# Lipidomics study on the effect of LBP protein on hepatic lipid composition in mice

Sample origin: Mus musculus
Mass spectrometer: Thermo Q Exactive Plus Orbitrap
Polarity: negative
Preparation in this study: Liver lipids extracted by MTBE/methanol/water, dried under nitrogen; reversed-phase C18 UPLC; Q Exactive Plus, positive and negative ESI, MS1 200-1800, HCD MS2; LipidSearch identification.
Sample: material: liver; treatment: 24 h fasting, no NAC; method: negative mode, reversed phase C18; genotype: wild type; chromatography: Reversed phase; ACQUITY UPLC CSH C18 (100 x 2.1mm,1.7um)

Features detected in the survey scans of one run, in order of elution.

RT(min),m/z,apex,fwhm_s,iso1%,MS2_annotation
13.06,214.9228,2.3e6,8,15,
13.25,760.6074,6.8e6,8,46,C44H81F3NO5-
13.25,806.5979,4.2e6,8,58,
13.27,692.6198,7.0e8,6,48,C43H82NO5-
13.27,682.5923,2.1e7,8,-,
13.27,646.6147,1.0e7,6,46,C42H80NO3-
13.27,709.6103,9.0e6,8,50,
13.27,684.5927,7.6e6,12,45,
13.27,1340.2415,3.9e6,5,99,
13.29,698.6298,3.2e6,6,45,C42H84NO6-
13.35,666.6043,4.9e8,6,46,C41H80NO5-
13.35,656.5766,2.1e7,6,42,
13.35,683.5951,1.1e7,18,-,
13.35,620.5990,7.2e6,5,43,
13.35,734.5922,5.5e6,9,47,C42H81NNaO7-
13.35,1288.2103,2.3e6,5,85,
13.37,780.5817,3.5e6,12,58,
13.39,856.6888,2.1e7,7,56,C49H94NO10-
13.39,924.6765,2.3e6,7,60,C50H95NNaO12-
13.44,861.7061,3.5e6,7,43,C48H98N2O8P-
13.48,806.5979,3.5e6,8,63,
13.48,670.5822,3.0e6,7,44,
13.48,710.6124,2.1e6,8,-,
13.58,873.7072,7.6e6,7,54,
13.64,694.6350,2.2e7,5,48,
13.64,684.6077,5.2e6,5,47,
13.64,711.6260,2.5e6,5,39,
13.69,680.6202,2.5e7,7,46,C42H82NO5-
13.69,670.5922,6.2e6,7,45,
13.71,668.6205,1.4e7,6,44,
13.71,658.5927,2.9e6,6,45,
13.76,696.6075,2.5e6,7,-,
13.78,706.6360,1.1e7,6,49,C44H84NO5-
13.81,712.6464,6.5e6,7,47,C43H86NO6-
13.85,680.6196,2.3e8,7,48,C42H82NO5-
13.85,670.5923,1.8e7,8,45,
13.85,697.6102,8.6e6,10,45,
13.85,634.6149,3.2e6,7,46,C41H80NO3-
13.88,748.6074,6.0e6,10,51,
13.88,794.5976,5.6e6,11,62,
